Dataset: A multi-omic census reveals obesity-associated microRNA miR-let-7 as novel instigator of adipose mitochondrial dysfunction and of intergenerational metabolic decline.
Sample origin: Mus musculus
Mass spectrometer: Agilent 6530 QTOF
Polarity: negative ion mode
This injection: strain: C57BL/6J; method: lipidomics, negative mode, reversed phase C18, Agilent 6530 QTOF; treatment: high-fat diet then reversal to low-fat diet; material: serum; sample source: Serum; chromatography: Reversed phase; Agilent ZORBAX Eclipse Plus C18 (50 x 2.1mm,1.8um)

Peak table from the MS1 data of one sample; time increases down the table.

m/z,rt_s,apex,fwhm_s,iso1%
269.247,514,1.2e3,25,-
138.022,514,1.6e3,21,-
340.128,515,1.2e3,2,-
169.062,515,1.1e3,8,-
375.182,515,1.1e3,3,-
305.217,515,2.7e3,28,21
155.007,515,2.6e3,12,-
301.011,515,1.5e3,20,-
283.036,516,2.4e3,5,-
277.185,516,2.1e3,67,-
269.088,516,1.6e3,9,-
438.970,516,1.1e3,55,-
234.978,516,1.3e3,7,-
478.991,516,1.2e3,12,-
284.992,517,1.2e3,9,-
303.002,517,1.1e3,22,-
305.163,518,1.8e3,4,-
694.650,518,1.4e3,3,-
288.025,518,1.4e3,4,-
523.003,518,1.4e3,46,-
340.123,518,1.3e3,5,-
750.696,518,1.1e3,9,53
1041.814,519,1.4e3,6,-
487.304,519,1.2e3,9,-
291.200,520,1.9e3,42,-
417.037,520,1.6e3,18,-
1040.808,520,1.7e3,8,-
101.000,521,2.1e3,9,-
307.028,521,1.4e3,11,-
375.180,521,1.3e3,21,-
198.976,521,1.2e3,7,-
686.619,521,1.8e3,6,63
155.029,521,1.7e3,7,-
366.999,521,1.4e3,5,-
397.227,521,1.4e3,66,-
760.660,521,1.2e3,6,-
711.666,522,3.2e3,6,-
1016.806,522,1.4e3,16,80
730.647,522,1.6e3,9,-
764.644,522,1.2e3,7,-
722.666,523,3.5e3,12,54
694.667,523,2.5e3,10,-
808.664,523,1.8e3,9,53
754.692,523,3.2e3,9,57
692.654,523,2.1e3,12,55
269.091,523,1.8e3,14,-
1042.822,523,1.3e3,13,74
698.622,523,1.2e3,11,-
217.122,524,2.9e3,5,-
780.707,524,2.0e3,10,62
221.002,524,1.8e3,19,-
695.671,524,1.4e3,12,-
238.999,524,1.3e3,22,-
297.087,524,1.3e3,4,-
713.642,524,1.2e3,8,-
159.112,524,1.1e3,11,-
155.002,525,2.3e3,21,-
482.153,525,1.8e3,50,-
757.669,525,1.4e3,12,-
202.987,525,1.2e3,16,-
101.004,525,2.3e3,7,-
225.019,526,1.4e3,9,-
195.086,526,1.1e3,5,-
337.231,527,1.5e3,21,-
307.028,527,1.3e3,14,-
441.004,527,1.5e3,12,-
283.033,528,2.7e3,29,-
240.981,528,1.2e3,22,-
367.000,528,1.4e3,21,-
284.990,529,1.2e3,4,-
325.185,529,1.2e3,39,-
321.003,529,2.2e3,25,-
359.000,529,2.1e3,33,-
219.008,529,1.7e3,35,-
1037.008,530,1.2e3,14,-
113.074,531,2.7e3,76,-
447.036,531,1.6e3,6,-
489.279,531,1.4e3,2,-
299.148,531,1.4e3,10,-
396.985,531,1.4e3,16,-
365.026,532,1.4e3,6,-
403.122,532,1.3e3,44,-
430.157,532,1.2e3,65,-
478.992,532,1.2e3,9,-
353.207,533,1.4e3,4,-
202.036,533,1.2e3,9,-
225.016,533,1.5e3,3,-
297.083,533,1.3e3,11,-
288.017,533,1.3e3,2,-
276.994,534,3.0e3,151,-
340.127,534,1.4e3,19,-
311.171,534,1.3e3,28,-
160.062,534,1.2e3,13,-
269.090,534,2.0e3,8,-
174.006,534,1.7e3,5,-
240.099,534,1.2e3,14,-
605.004,534,1.2e3,23,-
234.977,535,1.2e3,3,-
179.058,535,1.8e3,20,-
101.020,535,1.7e3,3,-
219.010,535,1.4e3,7,-
309.175,536,2.2e3,27,-
440.999,536,1.6e3,6,-
401.135,536,1.3e3,18,-
499.033,536,1.3e3,23,-
478.986,536,1.2e3,4,-
449.002,537,2.1e3,98,-
225.019,537,1.5e3,7,-
852.692,537,1.2e3,9,69
142.119,537,1.2e3,38,-
274.965,537,1.1e3,23,-
774.672,537,1.2e3,9,-
447.030,538,1.7e3,22,-
197.965,538,1.5e3,62,-
423.132,538,1.4e3,4,-
695.002,538,1.5e3,9,-
217.122,539,2.9e3,9,-
725.688,539,1.2e3,7,-
389.029,539,1.2e3,8,-
768.706,539,1.6e3,13,57
489.285,539,1.5e3,15,-
337.227,539,1.3e3,12,-
403.121,541,1.3e3,16,-
203.026,541,1.6e3,3,-
708.673,541,1.6e3,11,-
520.967,542,1.4e3,23,-
447.025,542,1.5e3,4,-
505.499,542,1.4e3,6,-
307.026,542,1.3e3,7,-
98.944,542,1.3e3,5,-
364.977,542,1.2e3,3,-
128.036,542,1.1e3,35,-
192.961,543,1.2e3,16,-
151.000,543,1.5e3,87,-
1036.998,543,1.2e3,15,-
146.975,544,1.1e3,6,-
98.942,544,1.4e3,70,-
101.004,545,2.1e3,4,-
965.998,545,2.0e3,18,-
485.009,545,1.6e3,81,-
421.162,545,1.5e3,2,-
1079.980,545,1.2e3,43,-
826.997,545,1.1e3,15,-
1062.015,545,1.1e3,11,-
826.999,545,1.2e3,36,-
307.031,545,1.1e3,4,-
520.968,546,1.4e3,8,-
736.683,546,1.5e3,11,52
240.098,546,1.3e3,31,-
209.006,547,2.9e3,171,-
421.156,547,1.4e3,2,-
155.003,547,2.7e3,25,-
221.001,547,1.7e3,6,-
605.002,547,1.3e3,17,-
182.992,547,1.1e3,18,-
223.140,548,3.0e3,8,-
225.017,548,1.6e3,3,-
352.214,548,1.2e3,31,-
478.994,548,1.2e3,6,-
523.004,548,1.6e3,44,-
284.990,548,1.4e3,8,-
240.101,548,1.1e3,6,-
301.009,549,1.3e3,9,-
234.981,549,1.2e3,6,-
383.176,549,1.1e3,5,-
101.002,549,2.2e3,18,-
283.036,550,2.5e3,5,-
423.134,550,1.3e3,12,-
288.016,550,1.5e3,4,-
353.203,551,1.8e3,6,-
340.127,551,1.4e3,17,-
319.231,551,1.1e3,48,-
174.004,551,1.9e3,231,-
181.072,552,1.4e3,23,-
766.981,552,1.2e3,83,-
744.997,552,1.2e3,4,-
202.987,552,1.1e3,16,-
482.151,552,2.0e3,23,-
221.000,552,1.8e3,12,-
238.998,552,1.4e3,14,-
1037.004,552,1.2e3,17,-
291.200,553,1.9e3,30,-
138.021,553,1.5e3,38,-
277.188,553,1.4e3,7,-
356.967,553,1.3e3,44,-
752.712,554,2.5e3,9,67
311.169,554,1.3e3,18,-
234.978,554,1.3e3,42,-
383.173,554,1.2e3,8,-
202.032,554,1.4e3,17,-
146.973,554,1.1e3,2,-
203.029,555,1.6e3,27,-
179.062,555,1.6e3,6,-
720.688,555,1.3e3,10,53
192.959,555,1.2e3,7,-
383.013,555,1.2e3,12,-
722.701,555,2.4e3,10,-
465.015,555,1.2e3,48,-
98.941,556,1.3e3,4,-
782.722,556,2.6e3,11,64
